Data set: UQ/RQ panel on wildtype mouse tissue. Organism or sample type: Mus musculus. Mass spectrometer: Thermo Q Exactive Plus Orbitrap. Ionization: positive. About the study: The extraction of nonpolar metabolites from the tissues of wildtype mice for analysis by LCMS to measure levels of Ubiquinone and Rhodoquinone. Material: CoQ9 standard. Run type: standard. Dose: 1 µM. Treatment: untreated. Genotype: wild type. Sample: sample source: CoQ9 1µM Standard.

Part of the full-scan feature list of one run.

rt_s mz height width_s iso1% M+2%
551 621.430 2.9e4 1 - -
551 819.599 2.5e4 12 - -
551 942.724 2.4e4 1 - -
551 786.588 2.0e4 2 - -
551 767.547 1.7e4 5 - -
551 797.619 3.3e4 1 - -
551 879.740 3.1e4 3 - -
551 837.605 3.1e4 1 - -
551 903.638 2.9e4 1 - -
551 967.719 2.7e4 3 - -
551 679.479 2.6e4 2 - -
551 963.720 2.6e4 3 - -
551 638.604 2.5e4 14 - -
551 902.704 2.3e4 3 - -
551 946.728 2.2e4 8 - -
551 955.718 2.2e4 7 - -
551 880.648 2.1e4 2 - -
551 729.405 1.9e4 2 - -
551 687.441 1.9e4 3 - -
551 877.630 1.8e4 2 - -
551 769.603 1.8e4 2 - -
551 973.717 1.6e4 1 - -
551 803.598 1.6e4 5 - -
551 831.623 1.6e4 4 65 -
551 807.583 1.6e4 2 - -
551 703.417 1.6e4 2 - -
551 649.453 2.2e4 1 - -
551 807.600 1.6e4 2 - -
551 942.711 2.6e4 2 - -
551 838.622 2.0e4 5 - -
551 851.604 1.8e4 6 - -
551 792.596 1.5e4 7 - -
551 959.721 1.9e4 3 69 -
551 659.515 1.7e4 3 - -
551 853.595 1.7e4 2 - -
552 644.498 2.3e4 1 - -
552 605.419 2.4e4 5 - -
552 890.656 3.1e4 2 - -
552 645.446 2.1e4 3 - -
552 853.613 2.1e4 1 - -
552 730.562 1.7e4 9 - -
552 759.568 2.4e4 4 - -
552 880.624 2.2e4 2 - -
552 679.482 2.3e4 1 - -
552 793.578 2.4e4 3 - -
553 786.580 1.9e4 2 - -
553 688.529 2.0e4 14 - -
553 633.456 1.5e4 5 - -
553 644.504 2.5e4 2 - -
553 813.602 3.1e4 2 - -
553 969.723 2.2e4 8 - -
553 721.499 1.6e4 19 - -
553 751.528 1.5e4 6 - -
553 872.760 3.2e4 3 - -
553 797.571 2.8e4 3 - -
553 842.696 2.7e4 4 - -
553 825.597 2.4e4 2 - -
553 737.541 2.2e4 8 - -
553 878.748 2.0e4 4 - -
553 631.558 1.9e4 1 - -
553 880.753 1.8e4 7 - -
553 729.406 1.8e4 1 - -
553 861.623 1.8e4 1 64 -
553 732.547 1.6e4 3 - -
553 779.559 1.6e4 2 - -
553 864.649 2.2e4 5 - -
553 769.612 1.8e4 1 - -
553 631.477 1.6e4 3 - -
553 900.783 1.6e4 2 - -
554 770.613 1.6e4 4 - -
554 836.590 1.5e4 1 - -
554 953.713 3.2e4 1 - -
554 793.570 2.1e4 2 - -
554 645.446 1.9e4 1 - -
554 810.551 1.8e4 5 - -
554 903.667 3.5e4 3 - -
554 928.705 3.4e4 2 - -
554 963.730 2.1e4 2 - -
554 774.573 1.7e4 1 - -
554 847.615 1.6e4 2 - -
554 691.493 1.5e4 7 - -
554 775.574 3.2e4 67 - -
554 944.720 3.0e4 21 - -
554 942.723 2.9e4 3 - -
554 950.681 2.8e4 6 - -
554 965.718 2.7e4 8 - -
554 901.670 2.7e4 2 - -
554 673.488 2.6e4 2 - -
554 955.718 2.6e4 3 - -
554 815.638 2.6e4 4 - -
554 769.603 2.6e4 1 - -
554 619.436 2.6e4 12 - -
554 930.666 2.6e4 5 - -
554 859.687 2.5e4 5 - -
554 823.597 2.4e4 1 - -
554 902.732 2.3e4 1 - -
554 693.468 2.3e4 4 - -
554 961.709 2.3e4 3 - -
554 853.601 2.2e4 1 - -
554 759.561 2.2e4 1 - -
554 971.732 2.1e4 5 - -
554 814.639 2.1e4 1 - -
554 967.702 2.0e4 2 - -
554 829.622 2.0e4 3 - -
554 970.733 1.9e4 3 - -
554 833.440 1.9e4 14 - -
554 851.583 1.9e4 2 - -
554 807.583 1.8e4 3 30 -
554 800.581 1.8e4 5 - -
554 687.444 1.7e4 5 - -
554 849.629 1.7e4 3 - -
554 833.603 1.7e4 9 - -
554 968.730 1.6e4 2 - -
554 958.720 1.6e4 8 - -
554 977.720 1.6e4 1 - -
554 670.420 1.6e4 3 - -
554 691.505 1.6e4 2 - -
554 837.603 3.6e4 2 61 -
554 649.448 3.0e4 9 - -
554 827.602 2.7e4 6 - -
554 880.662 2.7e4 2 - -
554 635.461 2.3e4 7 - -
554 648.483 2.0e4 2 - -
554 812.601 1.9e4 1 - -
554 642.513 1.7e4 32 - -
554 758.574 1.6e4 8 - -
554 644.496 2.4e4 2 - -
555 776.576 2.0e4 6 72 -
555 716.556 1.6e4 3 - -
555 774.578 2.5e4 29 - -
555 877.748 2.5e4 6 - -
555 948.710 1.8e4 1 - -
555 874.798 1.6e4 2 - -
556 840.669 2.6e4 1 - -
556 962.721 1.9e4 2 - -
556 815.625 1.7e4 2 - -
556 693.481 1.7e4 1 - -
556 902.710 1.6e4 2 - -
556 842.691 2.6e4 2 - -
556 783.598 2.4e4 1 - -
556 888.747 2.3e4 1 - -
556 793.581 2.1e4 1 43 -
556 789.599 2.1e4 7 - -
556 729.403 1.6e4 1 - -
556 859.688 2.6e4 2 - -
556 823.608 2.4e4 2 - -
556 703.399 2.1e4 4 - -
556 971.725 2.1e4 1 - -
556 838.627 1.8e4 2 - -
556 747.549 1.6e4 2 - -
557 688.528 1.8e4 5 - -
557 796.635 1.6e4 3 - -
557 673.491 2.7e4 2 - -
557 809.566 2.6e4 1 - -
557 950.680 2.3e4 1 - -
557 759.560 2.3e4 1 - -
557 946.718 2.1e4 2 - -
557 800.578 2.0e4 1 - -
557 733.544 1.6e4 14 - -
557 737.541 1.7e4 2 - -
557 851.605 1.8e4 2 - -
557 611.602 1.7e4 7 - -
557 819.602 3.1e4 2 - -
557 837.596 2.6e4 3 - -
557 645.455 2.3e4 4 - -
557 755.578 2.0e4 2 - -
557 651.449 1.7e4 6 - -
557 750.531 1.6e4 34 - -
557 660.497 1.6e4 15 - -
557 850.735 1.6e4 1 - -
558 942.730 2.5e4 2 - -
558 814.638 2.2e4 3 - -
558 730.563 1.6e4 3 - -
558 644.503 2.5e4 7 - -
558 877.747 2.3e4 3 - -
558 737.531 2.1e4 1 - -
558 840.678 3.3e4 4 - -
558 872.769 3.2e4 3 - -
558 658.513 2.4e4 47 - -
558 847.631 2.2e4 5 58 -
558 874.807 2.1e4 1 - -
558 849.616 1.8e4 2 - -
558 703.416 1.8e4 5 - -
558 830.641 1.7e4 3 - -
558 614.491 1.6e4 1 - -
558 650.447 1.6e4 4 - -
558 767.530 1.5e4 1 - -
558 965.718 2.9e4 3 - -
558 673.492 2.8e4 10 47 -
558 825.586 2.7e4 11 - -
558 859.682 2.7e4 5 - -
558 959.709 2.5e4 6 78 98
558 821.617 2.3e4 5 - -
558 788.596 2.2e4 10 - -
558 659.528 2.1e4 8 - -
558 816.655 1.7e4 1 - -
558 873.754 1.6e4 2 - -
558 611.354 1.5e4 8 - -
558 942.711 3.1e4 1 - -
558 771.606 2.7e4 4 - -
558 843.721 2.6e4 11 - -
558 687.438 2.2e4 2 - -
558 833.604 2.0e4 4 - -
558 853.612 1.9e4 5 - -
558 972.744 1.5e4 1 - -
559 955.721 3.2e4 9 48 71
559 835.588 3.2e4 4 61 -
559 759.566 3.1e4 4 - -
559 783.584 3.1e4 2 - -
559 827.597 2.9e4 5 - -
559 901.677 2.9e4 3 - -
559 757.592 2.8e4 12 58 -
559 786.594 2.8e4 2 - -
559 904.676 2.8e4 5 - -
559 809.565 2.8e4 1 58 -
559 963.727 2.7e4 5 - -
559 803.596 2.7e4 7 - -
559 605.417 2.6e4 16 - -
559 959.719 2.5e4 2 79 98
559 731.550 2.4e4 6 - -
559 677.473 2.4e4 3 - -
559 802.597 2.4e4 20 - -
559 769.599 2.3e4 6 - -
559 672.536 2.3e4 15 - -
559 791.554 2.2e4 8 - -
559 675.500 2.2e4 6 - -
559 772.595 2.1e4 2 - -
559 853.725 2.1e4 3 - -
559 838.606 2.0e4 2 - -
559 761.575 1.9e4 4 - -
559 812.617 1.9e4 4 - -
559 817.587 1.9e4 5 - -
559 862.615 1.9e4 2 - -
559 743.563 1.7e4 2 - -
559 798.586 1.6e4 2 - -
559 782.735 1.6e4 10 - -
559 856.658 2.5e4 1 - -
559 783.605 2.5e4 1 - -
559 902.721 2.1e4 1 - -
559 838.623 1.9e4 3 - -
559 761.567 1.8e4 2 - -
559 633.454 1.7e4 3 - -
559 851.725 1.5e4 2 - -
560 840.672 2.2e4 1 - -
560 647.467 2.7e4 2 - -
560 766.525 2.5e4 28 - -
560 797.575 2.3e4 2 - -
560 829.624 2.2e4 3 - -
560 810.550 1.9e4 1 - -
560 968.721 1.6e4 10 - -
560 793.585 2.0e4 3 - -
560 890.655 3.5e4 3 - -
560 819.598 3.0e4 7 - -
560 877.738 3.0e4 2 - -
560 783.593 2.4e4 1 - -
560 946.729 2.3e4 3 - -
560 800.575 2.1e4 3 - -
560 955.709 2.0e4 2 - -
560 737.533 1.8e4 1 - -
560 691.491 1.6e4 4 - -
560 707.486 1.5e4 11 - -
560 785.569 3.3e4 2 - -
560 880.661 2.9e4 2 - -
560 942.726 2.8e4 2 - -
560 957.713 2.4e4 3 - -
560 853.621 1.9e4 1 - -
560 755.566 1.9e4 4 - -
560 729.407 1.6e4 1 - -
560 816.653 1.5e4 5 - -
561 614.493 1.6e4 3 - -
561 621.436 3.0e4 4 - -
561 811.570 3.0e4 2 - -
561 837.589 2.7e4 1 - -
561 776.577 1.5e4 6 - -
561 858.667 3.1e4 3 - -
561 950.689 3.1e4 2 - -
561 879.740 3.0e4 1 - -
561 856.652 3.0e4 5 - -
561 963.734 2.5e4 1 71 -
561 965.709 2.5e4 1 - -
561 861.620 2.4e4 3 - -
561 853.630 2.3e4 1 - -
561 786.596 2.2e4 2 - -
561 843.696 2.1e4 1 - -
561 784.593 2.0e4 3 - -
561 645.456 1.9e4 1 56 -
561 900.781 1.9e4 1 - -
561 973.739 1.8e4 2 - -
561 633.458 1.6e4 2 - -
561 666.451 1.6e4 1 - -
561 810.569 1.6e4 2 - -
561 796.639 1.5e4 5 - -
561 798.574 1.5e4 1 - -
561 705.512 1.5e4 1 - -
562 840.669 2.6e4 2 - -
562 797.621 2.6e4 1 - -
562 809.569 2.3e4 2 - -
562 952.721 2.3e4 2 - -
562 967.701 1.9e4 1 - -
562 942.726 3.0e4 1 - -
562 631.563 2.6e4 12 - -
562 930.669 2.4e4 4 - -
562 658.513 2.3e4 15 - -
562 793.569 2.2e4 1 - -
562 853.719 2.1e4 4 - -
562 900.694 1.8e4 1 - -
562 635.456 1.8e4 3 - -
562 771.604 2.3e4 1 - -
562 645.448 2.1e4 2 - -
562 648.473 1.7e4 14 - -
562 770.616 1.6e4 2 - -
562 814.628 2.2e4 4 - -
562 837.602 2.5e4 1 - -
562 759.567 2.5e4 2 - -
562 827.608 2.5e4 3 - -
562 961.719 2.4e4 6 64 -
562 835.574 2.3e4 2 - -
562 946.727 2.3e4 1 - -
562 859.686 2.3e4 2 - -
562 969.717 2.1e4 2 - -
562 693.468 2.1e4 3 - -
562 687.437 1.9e4 1 - -
562 847.632 1.8e4 4 - -
562 878.749 1.8e4 1 - -
562 970.739 1.8e4 3 - -
562 833.601 1.6e4 5 - -
563 942.714 2.0e4 1 - -
563 880.659 2.3e4 1 - -
563 965.727 1.9e4 2 - -
563 815.632 1.9e4 3 - -
563 633.459 1.8e4 1 - -
563 644.505 2.6e4 5 - -
563 771.620 2.1e4 2 - -
563 793.580 1.9e4 2 - -
563 675.498 1.7e4 2 - -
563 813.617 2.9e4 1 - -
563 878.739 1.9e4 2 - -
563 838.606 1.8e4 1 - -
563 631.474 1.8e4 5 57 -
563 751.522 1.5e4 6 - -
564 737.538 2.3e4 10 - -
564 633.448 1.8e4 3 - -
564 851.603 1.6e4 5 - -
564 657.506 2.3e4 3 - -
564 901.666 2.3e4 2 - -
564 930.679 2.2e4 3 - -
564 967.717 1.8e4 2 - -
564 614.491 1.8e4 3 - -
564 879.739 2.8e4 2 - -
564 902.707 2.7e4 4 - -
564 759.569 2.2e4 2 - -
564 788.591 2.1e4 3 - -
564 770.619 2.0e4 2 - -
564 846.626 1.8e4 4 - -
564 838.620 1.7e4 3 - -
564 675.510 1.6e4 2 - -
564 767.545 1.6e4 7 - -
564 779.571 1.5e4 1 73 -
565 755.587 1.6e4 1 - -
565 839.670 3.5e4 3 - -
565 969.738 2.1e4 3 - -
565 616.467 1.9e4 27 - -
565 810.553 1.8e4 3 - -
565 603.445 1.5e4 13 - -
565 737.547 2.2e4 1 - -
565 693.478 1.6e4 1 69 -
565 789.601 1.7e4 4 - -
566 930.666 2.7e4 6 - -
566 827.597 2.4e4 3 - -
566 793.575 1.9e4 4 - -
566 956.729 1.8e4 5 - -
566 666.459 1.5e4 17 - -
566 656.507 1.5e4 5 - -
566 840.673 3.2e4 3 - -
566 773.567 3.1e4 3 - -
566 954.730 2.8e4 1 - -
566 963.727 2.7e4 4 - -
566 677.481 2.7e4 7 - -
566 845.610 2.6e4 22 - -
566 783.615 2.6e4 2 - -
566 825.600 2.5e4 2 - -
566 619.436 2.4e4 14 - -
566 904.675 2.4e4 4 - -
566 861.619 2.3e4 1 - -
566 971.732 2.3e4 9 56 67
566 788.600 2.3e4 6 - -
566 815.637 2.1e4 3 - -
566 877.753 2.1e4 3 - -
566 849.624 2.0e4 2 - -
566 635.460 2.0e4 9 - -
566 970.730 1.8e4 6 - -
566 900.685 1.8e4 3 - -
566 659.529 1.8e4 6 - -
566 966.721 1.5e4 4 - -
566 836.590 1.5e4 2 - -
566 657.514 2.1e4 2 - -
566 675.501 1.8e4 2 - -
566 781.604 1.5e4 1 - -
566 872.759 3.2e4 10 - -
567 950.687 3.4e4 9 - -
